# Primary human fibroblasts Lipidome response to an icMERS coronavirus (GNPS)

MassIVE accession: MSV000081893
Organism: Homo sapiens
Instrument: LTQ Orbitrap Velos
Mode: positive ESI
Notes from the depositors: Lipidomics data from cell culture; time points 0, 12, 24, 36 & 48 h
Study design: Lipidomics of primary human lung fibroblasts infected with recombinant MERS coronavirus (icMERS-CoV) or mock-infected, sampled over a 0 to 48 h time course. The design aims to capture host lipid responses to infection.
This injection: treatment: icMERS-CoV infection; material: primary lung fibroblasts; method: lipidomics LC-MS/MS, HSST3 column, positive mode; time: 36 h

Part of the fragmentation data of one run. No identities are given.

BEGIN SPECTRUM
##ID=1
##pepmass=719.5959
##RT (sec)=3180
mass/charge, Height %
184.024, 100.0
185.017, 27.9
186.002, 8.5
663.517, 2.2
700.765, 5.0
701.722, 18.8
END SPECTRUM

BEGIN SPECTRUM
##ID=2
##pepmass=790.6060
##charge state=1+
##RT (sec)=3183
mass/charge, Height %
184.051, 27.2
524.423, 4.1
603.720, 4.6
604.724, 7.1
605.647, 100.0
606.549, 2.1
610.800, 2.1
649.656, 90.8
731.766, 3.2
732.682, 75.6
END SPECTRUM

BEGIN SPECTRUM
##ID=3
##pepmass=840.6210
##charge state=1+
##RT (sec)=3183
mass/charge, Height %
585.814, 3.0
653.703, 3.5
654.715, 4.6
655.765, 100.0
656.598, 3.7
699.667, 23.4
780.850, 2.8
782.786, 14.4
822.911, 2.9
END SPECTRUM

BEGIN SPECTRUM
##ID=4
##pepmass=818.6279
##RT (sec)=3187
mass/charge, Height %
184.002, 26.3
563.660, 6.8
606.561, 7.2
631.791, 6.7
633.742, 15.0
635.575, 14.2
676.687, 7.4
677.656, 63.8
733.705, 6.2
758.449, 5.9
759.603, 100.0
760.621, 6.4
800.711, 19.1
801.802, 8.8
END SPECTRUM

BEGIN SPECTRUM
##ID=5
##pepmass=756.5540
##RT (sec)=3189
mass/charge, Height %
183.998, 100.0
571.642, 2.3
572.563, 14.3
573.557, 6.8
695.834, 12.5
696.587, 88.6
697.555, 54.6
END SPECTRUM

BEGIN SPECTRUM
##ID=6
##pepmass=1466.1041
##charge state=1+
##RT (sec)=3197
mass/charge, Height %
706.674, 16.6
707.691, 18.1
732.682, 84.7
733.683, 100.0
734.657, 28.1
746.684, 12.5
747.772, 14.9
748.725, 5.3
758.699, 16.4
759.712, 25.2
760.701, 7.6
916.839, 5.4
1406.272, 5.5
1407.306, 5.1
END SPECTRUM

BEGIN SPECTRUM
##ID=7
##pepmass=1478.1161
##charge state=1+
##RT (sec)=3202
mass/charge, Height %
718.730, 2.6
720.628, 88.2
732.777, 5.4
734.694, 12.1
746.682, 5.8
758.677, 100.0
759.656, 5.0
760.723, 3.2
772.722, 13.7
903.738, 4.8
941.747, 7.0
942.748, 3.0
943.823, 2.2
1419.205, 6.5
END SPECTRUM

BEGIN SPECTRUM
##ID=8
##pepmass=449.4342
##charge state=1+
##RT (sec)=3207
mass/charge, Height %
239.185, 19.2
253.214, 18.2
267.217, 25.8
281.239, 25.3
295.252, 23.5
309.273, 29.5
323.313, 28.9
337.338, 19.5
351.348, 20.6
365.374, 27.4
379.433, 15.6
393.415, 15.9
403.458, 19.8
431.435, 100.0
END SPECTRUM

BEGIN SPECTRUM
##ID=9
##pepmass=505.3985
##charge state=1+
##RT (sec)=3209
mass/charge, Height %
165.145, 7.7
183.193, 3.6
235.132, 6.9
281.159, 3.1
309.177, 3.6
333.412, 3.4
417.332, 5.9
421.517, 3.0
449.471, 34.9
459.531, 3.8
469.480, 9.3
487.529, 100.0
488.570, 8.9
497.140, 4.3
END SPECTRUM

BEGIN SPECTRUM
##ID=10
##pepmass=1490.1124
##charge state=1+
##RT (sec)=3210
mass/charge, Height %
732.664, 90.8
733.696, 2.1
746.694, 12.3
758.652, 100.0
759.627, 4.0
772.704, 16.1
915.826, 5.5
941.755, 6.5
1431.310, 4.9
END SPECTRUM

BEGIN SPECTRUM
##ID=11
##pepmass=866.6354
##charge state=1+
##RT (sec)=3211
mass/charge, Height %
233.099, 11.8
599.592, 6.2
681.921, 21.2
682.839, 76.9
726.799, 7.3
731.585, 5.8
735.727, 8.1
736.808, 12.3
782.714, 10.7
808.855, 15.0
809.809, 100.0
829.392, 6.7
835.816, 45.8
849.935, 24.2
END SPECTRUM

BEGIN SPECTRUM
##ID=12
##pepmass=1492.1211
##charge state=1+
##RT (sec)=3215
mass/charge, Height %
732.681, 75.3
733.684, 88.3
734.668, 20.7
746.682, 12.7
747.712, 14.4
758.711, 83.5
759.694, 100.0
760.698, 26.4
772.734, 12.2
773.730, 14.2
916.777, 6.8
942.763, 5.5
1432.314, 8.3
1433.328, 4.7
END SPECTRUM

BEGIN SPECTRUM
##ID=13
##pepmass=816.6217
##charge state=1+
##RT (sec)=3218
mass/charge, Height %
184.110, 9.4
629.631, 7.7
630.710, 12.4
631.682, 100.0
633.646, 2.2
675.636, 41.0
718.886, 2.3
757.565, 13.4
758.694, 21.2
781.268, 3.2
798.822, 5.6
799.776, 4.5
END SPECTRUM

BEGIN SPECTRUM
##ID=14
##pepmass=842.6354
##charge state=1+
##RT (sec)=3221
mass/charge, Height %
184.084, 5.9
655.692, 10.0
656.710, 20.5
657.719, 100.0
783.702, 17.7
784.819, 4.0
824.789, 5.8
END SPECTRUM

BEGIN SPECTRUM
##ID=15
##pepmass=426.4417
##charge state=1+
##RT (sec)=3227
mass/charge, Height %
102.091, 51.8
109.101, 59.0
120.910, 36.3
133.997, 32.0
159.829, 29.3
159.839, 28.0
213.134, 30.8
247.282, 28.8
259.203, 45.4
296.330, 44.4
300.327, 78.1
313.202, 26.4
396.418, 100.0
408.421, 46.7
END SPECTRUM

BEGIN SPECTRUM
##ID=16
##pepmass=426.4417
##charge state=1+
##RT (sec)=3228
mass/charge, Height %
212.086, 5.8
251.832, 6.0
259.252, 49.0
313.362, 6.9
368.427, 9.0
370.343, 13.4
371.460, 5.4
390.891, 7.3
394.466, 5.9
398.441, 8.6
408.371, 98.6
409.390, 100.0
410.221, 8.5
417.858, 5.4
END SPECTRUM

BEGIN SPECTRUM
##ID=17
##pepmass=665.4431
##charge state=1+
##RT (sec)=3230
mass/charge, Height %
109.101, 6.0
133.085, 6.3
184.073, 100.0
185.077, 13.2
281.247, 5.9
309.278, 78.9
310.281, 16.8
371.045, 20.0
496.269, 13.1
497.275, 8.6
524.474, 5.0
552.283, 6.4
553.288, 20.5
609.348, 6.0
END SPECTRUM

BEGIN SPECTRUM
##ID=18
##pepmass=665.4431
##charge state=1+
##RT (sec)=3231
mass/charge, Height %
184.110, 23.8
309.334, 40.6
310.331, 13.8
371.125, 18.6
459.456, 10.9
524.668, 16.4
553.504, 9.8
607.814, 36.4
608.570, 58.3
609.503, 100.0
630.704, 29.3
646.759, 29.5
647.692, 76.2
648.680, 30.9
END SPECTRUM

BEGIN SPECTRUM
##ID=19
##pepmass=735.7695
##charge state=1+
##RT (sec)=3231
mass/charge, Height %
184.073, 91.3
185.077, 25.5
186.077, 23.2
187.081, 5.8
191.143, 2.1
368.388, 100.0
369.391, 92.8
387.292, 3.2
585.230, 2.1
END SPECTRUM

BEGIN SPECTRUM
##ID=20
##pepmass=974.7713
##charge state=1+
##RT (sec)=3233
mass/charge, Height %
184.073, 2.4
368.388, 12.3
383.138, 3.8
439.203, 34.4
495.265, 100.0
551.328, 53.7
607.390, 9.7
END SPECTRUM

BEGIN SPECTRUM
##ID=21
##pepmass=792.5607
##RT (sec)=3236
mass/charge, Height %
184.071, 50.9
605.736, 13.8
606.683, 16.9
607.668, 100.0
649.690, 4.7
650.710, 6.4
651.636, 60.1
652.418, 3.4
END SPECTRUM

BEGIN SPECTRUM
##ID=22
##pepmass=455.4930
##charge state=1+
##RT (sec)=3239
mass/charge, Height %
187.231, 41.2
189.202, 6.0
203.230, 12.8
245.175, 13.7
283.324, 7.0
343.242, 9.8
357.661, 5.0
385.430, 16.2
396.470, 20.7
397.488, 38.4
399.378, 29.7
400.361, 6.5
409.032, 7.2
437.480, 100.0
END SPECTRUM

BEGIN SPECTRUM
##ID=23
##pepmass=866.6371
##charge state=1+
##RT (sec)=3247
mass/charge, Height %
184.021, 5.8
504.479, 3.0
610.440, 6.3
611.620, 12.9
681.708, 100.0
682.589, 2.5
725.776, 12.8
735.785, 7.0
749.821, 6.9
806.546, 2.9
808.745, 12.3
813.959, 2.5
834.863, 4.9
848.826, 16.5
END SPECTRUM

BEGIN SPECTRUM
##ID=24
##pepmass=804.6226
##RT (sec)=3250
mass/charge, Height %
184.061, 10.6
605.708, 10.5
619.766, 2.1
621.614, 14.4
649.745, 2.7
663.653, 16.9
745.598, 100.0
746.656, 3.5
761.605, 35.6
786.854, 4.2
787.785, 2.1
END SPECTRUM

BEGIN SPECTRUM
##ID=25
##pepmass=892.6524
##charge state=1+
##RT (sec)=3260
mass/charge, Height %
549.678, 9.7
626.700, 9.8
637.496, 21.1
707.719, 82.9
746.748, 12.4
747.714, 84.2
760.654, 37.7
761.676, 76.4
771.624, 10.6
834.821, 48.7
857.829, 10.1
860.754, 22.6
874.830, 100.0
875.861, 12.2
END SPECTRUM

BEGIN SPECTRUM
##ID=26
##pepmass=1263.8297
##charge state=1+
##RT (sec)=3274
mass/charge, Height %
631.819, 27.3
632.668, 44.7
794.970, 28.7
795.867, 23.9
928.949, 24.0
954.875, 48.5
957.156, 100.0
973.017, 44.9
1043.145, 26.5
1158.368, 28.3
1170.237, 23.4
1204.230, 23.8
1220.923, 41.0
1242.354, 27.2
END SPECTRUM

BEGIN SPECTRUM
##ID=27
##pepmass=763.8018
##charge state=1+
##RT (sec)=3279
mass/charge, Height %
104.107, 2.0
124.999, 2.2
164.008, 3.4
184.073, 100.0
185.077, 16.8
186.077, 4.9
382.404, 44.8
578.523, 3.2
601.512, 2.1
623.496, 3.5
END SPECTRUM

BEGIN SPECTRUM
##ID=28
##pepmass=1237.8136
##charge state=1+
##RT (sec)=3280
mass/charge, Height %
605.892, 37.3
773.940, 27.8
774.781, 29.1
829.830, 52.3
830.648, 25.8
862.737, 28.4
885.821, 32.6
886.904, 45.1
929.705, 36.4
931.064, 51.4
940.591, 37.7
947.168, 30.3
996.504, 100.0
1052.843, 40.6
END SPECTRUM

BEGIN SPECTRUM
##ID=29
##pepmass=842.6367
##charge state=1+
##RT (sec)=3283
mass/charge, Height %
95.086, 8.8
125.000, 7.3
184.073, 100.0
207.051, 13.7
227.200, 10.9
255.231, 10.3
281.247, 13.4
411.253, 6.9
488.180, 6.9
520.403, 6.6
657.579, 11.1
659.501, 20.7
688.718, 7.2
781.007, 6.3
END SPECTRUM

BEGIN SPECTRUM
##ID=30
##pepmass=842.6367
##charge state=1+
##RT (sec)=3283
mass/charge, Height %
184.077, 3.1
227.206, 3.4
255.307, 4.1
283.249, 3.3
576.531, 3.1
655.764, 8.2
656.698, 11.2
657.699, 100.0
701.639, 59.1
702.591, 3.3
783.617, 18.2
784.718, 11.9
810.768, 5.5
824.729, 10.0
END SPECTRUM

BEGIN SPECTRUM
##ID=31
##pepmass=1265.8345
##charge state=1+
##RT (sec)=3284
mass/charge, Height %
309.347, 100.0
310.252, 44.2
311.358, 13.0
442.396, 15.0
612.495, 13.8
686.729, 12.0
702.304, 13.3
775.768, 11.3
836.986, 11.9
850.884, 11.2
940.938, 13.9
1172.242, 12.1
1248.098, 14.5
1249.069, 20.8
END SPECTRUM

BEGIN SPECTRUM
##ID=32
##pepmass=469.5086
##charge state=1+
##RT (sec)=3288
mass/charge, Height %
158.198, 5.0
217.110, 9.1
259.264, 5.9
311.383, 5.3
329.197, 10.6
385.366, 5.9
409.346, 7.6
413.409, 5.8
433.479, 6.9
434.473, 16.8
438.736, 5.2
450.877, 9.7
451.524, 100.0
453.379, 8.7
END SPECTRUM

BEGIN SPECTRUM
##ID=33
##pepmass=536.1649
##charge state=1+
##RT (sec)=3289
mass/charge, Height %
149.045, 62.4
167.055, 19.6
221.084, 12.0
223.064, 9.4
225.043, 8.4
239.095, 7.6
281.051, 61.6
299.062, 100.0
326.966, 7.3
341.018, 7.2
344.976, 34.6
355.070, 3.3
359.029, 15.1
415.037, 21.6
END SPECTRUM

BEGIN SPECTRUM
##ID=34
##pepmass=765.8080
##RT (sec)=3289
mass/charge, Height %
164.008, 2.3
184.073, 100.0
264.268, 5.1
382.405, 2.8
383.409, 4.7
384.413, 2.1
526.333, 2.1
624.506, 12.0
667.471, 4.7
END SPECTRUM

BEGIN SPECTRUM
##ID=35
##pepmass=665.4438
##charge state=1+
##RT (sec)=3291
mass/charge, Height %
184.044, 13.5
553.523, 16.9
605.575, 6.8
606.697, 5.4
607.676, 16.0
608.583, 29.1
609.510, 100.0
617.716, 5.1
629.674, 8.3
630.704, 19.3
633.686, 5.3
646.709, 31.2
647.629, 58.7
648.683, 21.3
END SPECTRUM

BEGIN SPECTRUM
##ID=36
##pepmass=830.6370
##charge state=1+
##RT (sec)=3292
mass/charge, Height %
125.000, 2.4
146.982, 59.2
184.073, 50.1
246.089, 43.9
247.092, 19.7
248.094, 6.0
341.305, 2.4
625.519, 17.2
647.500, 100.0
771.493, 12.1
END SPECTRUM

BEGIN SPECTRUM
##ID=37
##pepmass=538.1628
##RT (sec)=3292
mass/charge, Height %
149.045, 58.0
151.041, 16.5
167.055, 19.2
281.051, 47.8
282.051, 21.3
283.048, 53.0
299.061, 77.4
300.062, 38.4
301.059, 100.0
346.973, 16.0
361.026, 20.1
416.036, 16.1
417.034, 98.5
505.105, 25.7
END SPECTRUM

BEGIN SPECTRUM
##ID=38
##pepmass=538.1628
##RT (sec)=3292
mass/charge, Height %
281.111, 7.5
282.116, 4.4
283.099, 9.5
504.377, 2.9
505.221, 33.7
521.134, 100.0
521.828, 3.3
END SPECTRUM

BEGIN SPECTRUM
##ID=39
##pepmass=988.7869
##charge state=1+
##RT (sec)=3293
mass/charge, Height %
382.404, 100.0
439.203, 10.4
495.265, 31.2
551.328, 5.8
END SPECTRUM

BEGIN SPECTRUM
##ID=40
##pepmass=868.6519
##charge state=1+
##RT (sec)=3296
mass/charge, Height %
307.235, 78.9
612.800, 24.3
613.672, 81.2
627.767, 37.6
683.777, 100.0
727.791, 34.0
737.761, 15.5
808.729, 41.5
809.775, 45.8
810.780, 65.4
819.857, 24.0
836.840, 13.7
850.872, 50.2
851.743, 14.3
END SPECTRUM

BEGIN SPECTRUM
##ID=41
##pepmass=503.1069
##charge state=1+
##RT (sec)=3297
mass/charge, Height %
147.065, 5.5
149.045, 100.0
167.055, 29.9
221.084, 17.6
239.094, 11.6
264.268, 2.5
281.051, 46.3
299.061, 82.6
326.965, 11.7
341.018, 10.5
344.976, 50.6
359.028, 21.0
399.006, 2.5
415.036, 29.8
END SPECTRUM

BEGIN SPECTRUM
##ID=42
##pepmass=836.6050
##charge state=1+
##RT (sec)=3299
mass/charge, Height %
184.020, 100.0
185.010, 25.8
186.015, 7.5
227.149, 18.7
255.233, 4.0
283.308, 5.7
311.270, 37.8
649.500, 4.3
651.648, 40.5
678.633, 4.8
738.655, 4.1
776.640, 2.6
777.677, 6.6
818.828, 4.4
END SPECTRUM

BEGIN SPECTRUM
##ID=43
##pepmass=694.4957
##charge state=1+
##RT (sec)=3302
mass/charge, Height %
125.000, 5.4
146.981, 2.8
184.073, 100.0
185.077, 25.5
186.077, 11.1
570.521, 2.7
582.341, 4.2
END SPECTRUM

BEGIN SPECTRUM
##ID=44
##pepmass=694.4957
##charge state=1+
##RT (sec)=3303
mass/charge, Height %
184.058, 100.0
185.062, 24.6
186.097, 4.0
570.616, 40.4
607.577, 5.5
636.654, 2.6
637.618, 13.9
638.603, 14.1
662.625, 3.1
675.907, 4.7
676.726, 8.2
677.667, 2.5
END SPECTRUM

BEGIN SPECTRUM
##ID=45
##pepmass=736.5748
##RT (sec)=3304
mass/charge, Height %
184.073, 100.0
185.077, 24.3
186.077, 10.4
736.575, 4.1
END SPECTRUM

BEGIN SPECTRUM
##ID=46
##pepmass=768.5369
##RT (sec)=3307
mass/charge, Height %
184.042, 51.8
185.039, 5.5
585.597, 3.8
625.689, 4.3
626.680, 11.4
627.646, 100.0
628.418, 3.4
709.602, 21.0
END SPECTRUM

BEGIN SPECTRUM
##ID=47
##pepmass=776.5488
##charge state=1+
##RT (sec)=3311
mass/charge, Height %
120.966, 4.0
164.008, 4.7
184.073, 100.0
185.077, 30.5
186.077, 29.6
187.081, 3.8
293.301, 3.4
385.272, 9.1
386.276, 20.0
387.281, 12.8
390.274, 3.3
391.282, 3.8
613.515, 4.1
635.500, 12.0
END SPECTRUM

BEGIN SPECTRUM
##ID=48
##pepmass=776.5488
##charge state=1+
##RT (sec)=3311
mass/charge, Height %
184.053, 17.7
185.033, 6.3
186.117, 5.3
385.326, 16.7
386.315, 30.9
387.338, 19.0
390.312, 68.7
391.329, 100.0
392.316, 52.7
591.605, 5.5
635.695, 6.5
733.677, 4.3
757.692, 10.5
758.663, 44.3
END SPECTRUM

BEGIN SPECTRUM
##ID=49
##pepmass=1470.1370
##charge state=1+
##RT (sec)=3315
mass/charge, Height %
734.760, 90.4
735.695, 100.0
736.661, 22.8
748.714, 11.5
749.720, 16.7
750.725, 4.2
917.761, 4.6
918.792, 7.3
1410.289, 3.6
1411.357, 2.1
END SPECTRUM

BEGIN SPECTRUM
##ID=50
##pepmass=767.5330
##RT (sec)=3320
mass/charge, Height %
184.044, 40.2
185.018, 4.6
526.400, 3.9
527.429, 2.3
625.754, 10.9
626.635, 100.0
707.659, 2.2
END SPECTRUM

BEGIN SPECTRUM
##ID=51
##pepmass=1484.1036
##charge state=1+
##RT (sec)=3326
mass/charge, Height %
718.769, 5.6
734.916, 10.9
735.877, 13.9
736.698, 18.6
737.817, 6.5
746.631, 8.4
747.813, 25.6
748.757, 24.0
749.739, 16.6
760.732, 100.0
762.854, 9.6
766.721, 10.4
768.798, 6.1
1424.054, 6.8
END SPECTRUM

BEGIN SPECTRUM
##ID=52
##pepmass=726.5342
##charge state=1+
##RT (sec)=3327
mass/charge, Height %
361.332, 18.4
362.305, 31.5
363.331, 20.0
364.331, 79.6
365.318, 100.0
366.307, 49.2
585.693, 2.7
601.771, 3.3
667.601, 5.8
706.813, 2.4
707.676, 26.0
708.664, 49.7
END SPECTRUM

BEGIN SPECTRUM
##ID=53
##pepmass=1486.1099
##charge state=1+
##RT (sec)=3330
mass/charge, Height %
614.639, 4.8
705.626, 3.6
718.739, 44.2
719.765, 8.2
726.759, 5.7
733.004, 4.1
760.819, 22.7
761.818, 100.0
762.830, 48.9
768.784, 33.0
769.917, 3.9
794.645, 6.2
885.201, 3.7
1427.574, 3.8
END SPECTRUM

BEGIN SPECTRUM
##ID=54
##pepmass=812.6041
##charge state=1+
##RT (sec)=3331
mass/charge, Height %
184.080, 100.0
185.054, 27.9
186.051, 9.0
627.685, 15.5
END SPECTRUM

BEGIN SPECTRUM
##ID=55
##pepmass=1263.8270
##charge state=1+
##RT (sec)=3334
mass/charge, Height %
631.959, 11.0
661.597, 9.6
708.171, 8.2
810.776, 35.7
852.638, 7.8
874.172, 7.5
964.720, 5.1
971.085, 4.9
972.179, 19.1
973.073, 100.0
1058.907, 13.9
1100.955, 7.2
1231.870, 6.8
1246.269, 35.8
END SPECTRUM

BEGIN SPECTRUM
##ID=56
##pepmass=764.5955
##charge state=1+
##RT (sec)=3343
mass/charge, Height %
125.000, 3.2
184.073, 100.0
185.077, 41.4
186.077, 43.5
187.081, 10.5
END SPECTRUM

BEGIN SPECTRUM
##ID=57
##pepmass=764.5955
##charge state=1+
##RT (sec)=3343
mass/charge, Height %
184.023, 100.0
185.012, 47.4
185.996, 50.5
187.023, 9.0
188.067, 3.1
623.647, 4.2
705.637, 3.1
721.624, 3.7
746.735, 2.1
END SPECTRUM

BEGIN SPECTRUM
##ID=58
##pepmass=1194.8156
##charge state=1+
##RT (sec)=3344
mass/charge, Height %
563.397, 12.7
619.385, 21.2
675.466, 35.6
729.306, 67.0
731.546, 55.6
785.307, 93.0
786.159, 5.2
787.531, 13.3
839.896, 6.0
841.375, 100.0
843.655, 9.3
897.412, 58.0
899.690, 13.5
953.693, 13.2
END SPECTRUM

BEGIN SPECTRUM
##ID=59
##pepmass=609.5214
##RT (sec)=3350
mass/charge, Height %
221.187, 4.3
269.098, 4.2
279.315, 39.8
281.119, 4.7
285.255, 3.8
287.330, 3.8
355.145, 100.0
371.180, 5.7
553.582, 14.1
577.233, 6.2
590.865, 13.4
591.708, 33.9
592.551, 5.7
593.269, 3.5
END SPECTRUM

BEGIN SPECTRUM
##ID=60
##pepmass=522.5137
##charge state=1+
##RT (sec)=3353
mass/charge, Height %
257.319, 5.5
258.295, 2.7
264.313, 56.8
265.322, 100.0
266.329, 48.5
282.354, 8.2
283.333, 13.8
284.316, 7.2
491.669, 5.1
503.709, 16.5
505.588, 3.5
END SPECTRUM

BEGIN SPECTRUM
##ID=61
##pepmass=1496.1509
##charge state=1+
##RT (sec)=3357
mass/charge, Height %
734.685, 76.5
735.697, 92.0
736.692, 19.0
748.733, 11.1
749.733, 14.6
760.724, 80.1
761.704, 100.0
762.702, 24.1
774.764, 12.5
775.749, 16.0
918.795, 5.7
944.776, 8.4
1436.254, 8.5
1437.381, 5.3
END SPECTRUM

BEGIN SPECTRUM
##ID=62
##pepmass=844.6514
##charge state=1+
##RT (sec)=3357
mass/charge, Height %
184.064, 12.3
478.467, 9.8
504.538, 8.2
603.654, 10.8
658.783, 10.4
659.793, 67.8
661.690, 14.7
703.741, 100.0
723.582, 11.0
784.838, 17.2
785.772, 58.1
786.764, 60.7
826.784, 23.6
827.704, 11.8
END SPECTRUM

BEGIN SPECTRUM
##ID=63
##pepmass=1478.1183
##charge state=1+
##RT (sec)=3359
mass/charge, Height %
692.809, 2.5
716.688, 7.8
717.772, 10.7
718.738, 100.0
732.758, 12.4
734.790, 6.0
744.805, 6.1
760.728, 87.7
761.702, 9.4
774.771, 15.1
901.790, 3.1
943.784, 11.3
1187.041, 2.2
1419.391, 8.8
END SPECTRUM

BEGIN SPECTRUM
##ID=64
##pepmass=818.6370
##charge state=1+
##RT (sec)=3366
mass/charge, Height %
184.099, 83.2
185.024, 5.2
255.239, 4.3
283.334, 3.5
309.337, 4.9
360.748, 3.2
480.499, 5.3
552.540, 6.0
633.742, 18.8
677.718, 100.0
678.654, 4.6
759.829, 13.7
760.804, 77.1
761.591, 4.5
END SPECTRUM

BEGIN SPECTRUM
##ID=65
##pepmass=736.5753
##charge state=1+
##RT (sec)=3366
mass/charge, Height %
125.000, 2.9
184.073, 100.0
185.077, 24.8
186.077, 10.3
END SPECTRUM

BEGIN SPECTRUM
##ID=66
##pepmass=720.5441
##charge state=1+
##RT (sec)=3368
mass/charge, Height %
184.039, 49.7
184.990, 7.5
577.656, 10.9
578.680, 25.0
579.661, 100.0
701.842, 2.4
END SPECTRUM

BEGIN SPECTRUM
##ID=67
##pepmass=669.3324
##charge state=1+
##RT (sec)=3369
mass/charge, Height %
277.296, 8.5
295.312, 73.6
340.034, 24.6
650.820, 10.2
652.285, 100.0
END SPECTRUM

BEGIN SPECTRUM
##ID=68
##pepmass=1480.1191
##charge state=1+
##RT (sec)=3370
mass/charge, Height %
577.712, 24.9
692.742, 14.1
718.698, 78.9
719.736, 84.3
720.757, 40.4
732.717, 15.5
733.872, 23.4
734.789, 21.3
745.845, 15.9
746.758, 25.8
760.805, 99.3
761.783, 100.0
762.703, 60.0
943.943, 11.1
END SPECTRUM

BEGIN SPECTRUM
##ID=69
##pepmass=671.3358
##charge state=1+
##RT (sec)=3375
mass/charge, Height %
277.333, 3.1
296.350, 15.8
297.324, 19.1
340.088, 8.3
341.155, 4.9
342.082, 11.6
652.757, 11.0
654.293, 100.0
END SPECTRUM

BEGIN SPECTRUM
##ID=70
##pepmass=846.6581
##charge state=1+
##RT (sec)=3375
mass/charge, Height %
95.086, 3.7
106.895, 2.9
146.982, 6.7
184.073, 100.0
196.074, 3.6
246.090, 5.3
265.251, 4.1
281.248, 13.4
282.250, 12.3
309.279, 10.3
310.281, 9.2
311.282, 3.9
591.534, 20.4
663.525, 4.9
END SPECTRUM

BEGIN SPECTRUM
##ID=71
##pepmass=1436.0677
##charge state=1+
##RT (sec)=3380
mass/charge, Height %
577.610, 100.0
578.622, 89.4
718.606, 64.7
719.631, 59.7
END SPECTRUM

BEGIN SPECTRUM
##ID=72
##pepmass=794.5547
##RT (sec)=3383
mass/charge, Height %
184.050, 23.4
651.670, 3.5
652.937, 10.2
653.667, 100.0
654.328, 2.8
END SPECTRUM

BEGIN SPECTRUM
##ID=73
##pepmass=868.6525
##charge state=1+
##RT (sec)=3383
mass/charge, Height %
246.047, 16.4
385.310, 12.1
482.547, 13.9
504.512, 10.9
508.534, 7.9
613.754, 35.1
683.737, 100.0
736.656, 11.1
737.743, 14.5
808.711, 20.6
809.637, 9.0
810.746, 82.5
850.906, 39.6
851.920, 10.1
END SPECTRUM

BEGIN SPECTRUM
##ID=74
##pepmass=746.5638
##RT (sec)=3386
mass/charge, Height %
184.081, 82.8
185.083, 2.7
577.630, 2.4
603.700, 8.0
604.679, 16.2
605.671, 100.0
703.669, 3.3
728.813, 2.4
END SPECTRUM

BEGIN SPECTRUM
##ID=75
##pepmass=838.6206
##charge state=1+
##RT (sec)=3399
mass/charge, Height %
184.043, 100.0
185.051, 27.3
186.109, 10.1
END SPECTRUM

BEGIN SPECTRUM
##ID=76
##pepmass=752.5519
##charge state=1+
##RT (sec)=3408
mass/charge, Height %
359.301, 10.2
360.300, 17.6
361.307, 12.5
363.329, 8.6
364.318, 10.4
365.324, 14.8
366.301, 6.9
390.342, 33.0
391.317, 10.3
392.361, 53.0
393.339, 70.9
394.342, 42.4
611.627, 100.0
734.682, 53.5
END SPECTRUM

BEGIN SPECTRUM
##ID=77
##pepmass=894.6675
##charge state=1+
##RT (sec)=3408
mass/charge, Height %
605.789, 7.2
638.735, 14.8
639.722, 38.1
709.784, 49.6
753.752, 7.8
761.861, 8.3
762.777, 41.9
763.814, 100.0
773.764, 8.9
835.682, 8.5
836.791, 38.5
849.145, 7.3
863.036, 8.8
876.847, 30.9
END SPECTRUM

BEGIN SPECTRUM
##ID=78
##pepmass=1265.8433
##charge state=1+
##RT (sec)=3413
mass/charge, Height %
318.375, 10.3
505.533, 18.6
539.080, 15.3
629.352, 22.3
812.828, 10.1
814.049, 10.3
839.719, 14.5
897.324, 19.9
956.703, 14.1
958.886, 100.0
1097.001, 20.6
1206.168, 15.3
1208.216, 15.9
1247.714, 23.9
END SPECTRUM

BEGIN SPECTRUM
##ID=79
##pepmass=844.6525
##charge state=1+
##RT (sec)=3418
mass/charge, Height %
184.101, 12.2
506.408, 2.9
588.086, 3.1
589.732, 16.3
659.799, 64.8
682.720, 3.2
703.716, 28.9
704.507, 2.8
728.855, 3.4
784.845, 3.8
785.625, 12.4
786.769, 100.0
827.156, 6.4
828.062, 6.1
END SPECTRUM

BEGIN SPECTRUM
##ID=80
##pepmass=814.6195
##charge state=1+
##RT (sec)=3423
mass/charge, Height %
184.040, 100.0
185.003, 30.4
186.008, 12.3
550.571, 2.1
629.695, 4.3
673.674, 3.2
716.814, 2.9
755.620, 11.8
771.713, 4.7
796.851, 3.5
END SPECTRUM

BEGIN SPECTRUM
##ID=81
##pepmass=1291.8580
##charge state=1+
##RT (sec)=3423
mass/charge, Height %
597.575, 3.4
602.663, 9.6
641.374, 5.1
837.790, 4.6
951.870, 3.4
958.935, 3.3
998.092, 8.5
998.946, 34.1
999.880, 68.7
1000.898, 100.0
1001.595, 7.7
1074.104, 3.7
1089.155, 6.2
1274.187, 14.5
END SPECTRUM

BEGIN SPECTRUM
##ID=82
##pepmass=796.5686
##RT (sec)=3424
mass/charge, Height %
125.000, 3.5
146.982, 13.6
184.073, 100.0
185.077, 8.8
186.077, 2.5
264.268, 10.5
265.272, 10.7
266.274, 2.9
591.534, 6.8
613.516, 6.1
737.506, 2.1
END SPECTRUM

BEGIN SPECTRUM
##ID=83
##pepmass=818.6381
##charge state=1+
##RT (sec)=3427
mass/charge, Height %
184.016, 48.7
550.446, 2.9
552.536, 3.6
563.544, 4.3
633.694, 100.0
656.814, 2.7
677.144, 8.4
677.797, 33.1
759.738, 17.8
760.806, 12.7
774.708, 3.0
775.639, 12.1
800.767, 18.5
801.857, 3.5
END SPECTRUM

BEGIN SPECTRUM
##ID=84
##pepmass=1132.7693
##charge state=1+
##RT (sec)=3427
mass/charge, Height %
309.315, 72.9
498.570, 20.0
609.954, 21.1
623.789, 26.7
646.810, 21.8
884.118, 28.2
997.054, 18.0
1021.125, 45.7
1036.170, 16.9
1037.319, 28.6
1073.111, 19.3
1101.041, 32.9
1115.107, 100.0
1116.111, 37.2
END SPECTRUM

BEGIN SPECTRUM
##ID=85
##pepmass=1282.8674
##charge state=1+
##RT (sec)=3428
mass/charge, Height %
541.516, 28.0
774.002, 26.5
925.099, 25.6
926.570, 35.9
955.892, 24.4
984.031, 36.8
987.084, 34.3
992.065, 77.0
1152.229, 42.7
1167.819, 25.4
1184.830, 32.9
1222.984, 35.7
1265.132, 100.0
1265.896, 32.2
END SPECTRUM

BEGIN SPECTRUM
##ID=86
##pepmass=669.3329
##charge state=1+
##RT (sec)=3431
mass/charge, Height %
295.310, 76.2
311.378, 2.2
340.045, 24.0
611.722, 2.1
612.699, 2.3
613.653, 7.4
650.806, 17.3
652.268, 100.0
653.011, 2.2
END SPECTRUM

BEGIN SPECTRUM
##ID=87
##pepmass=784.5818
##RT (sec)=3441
mass/charge, Height %
184.033, 100.0
184.944, 7.3
599.633, 2.8
600.614, 10.6
601.614, 4.9
629.783, 2.2
642.700, 6.3
643.675, 22.2
723.687, 8.2
724.639, 76.5
725.614, 35.0
726.608, 2.3
741.659, 2.2
766.855, 3.2
END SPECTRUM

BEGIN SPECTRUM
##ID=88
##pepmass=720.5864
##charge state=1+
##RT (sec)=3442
mass/charge, Height %
184.091, 100.0
185.046, 17.7
186.095, 2.0
478.429, 3.4
479.432, 5.7
480.464, 2.6
END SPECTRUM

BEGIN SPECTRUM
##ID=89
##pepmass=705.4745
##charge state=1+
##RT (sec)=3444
mass/charge, Height %
184.024, 100.0
185.058, 11.9
227.169, 17.0
311.314, 20.8
312.329, 6.2
364.315, 6.0
365.285, 9.5
564.637, 14.3
645.655, 6.0
647.620, 5.9
648.535, 4.9
649.530, 18.9
686.737, 32.3
687.725, 38.4
END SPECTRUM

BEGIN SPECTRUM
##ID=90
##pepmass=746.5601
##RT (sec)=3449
mass/charge, Height %
184.088, 100.0
185.079, 11.5
186.075, 2.6
280.338, 2.5
505.457, 4.6
603.697, 3.6
604.710, 10.1
605.694, 34.5
703.733, 2.8
END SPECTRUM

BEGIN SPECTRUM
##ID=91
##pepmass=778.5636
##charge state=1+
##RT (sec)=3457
mass/charge, Height %
184.017, 20.1
184.994, 8.6
186.019, 5.7
385.325, 16.9
386.305, 37.6
387.322, 21.2
389.340, 16.5
390.316, 39.7
392.340, 69.3
393.343, 100.0
394.333, 54.3
637.637, 7.8
759.740, 11.8
760.670, 64.3
END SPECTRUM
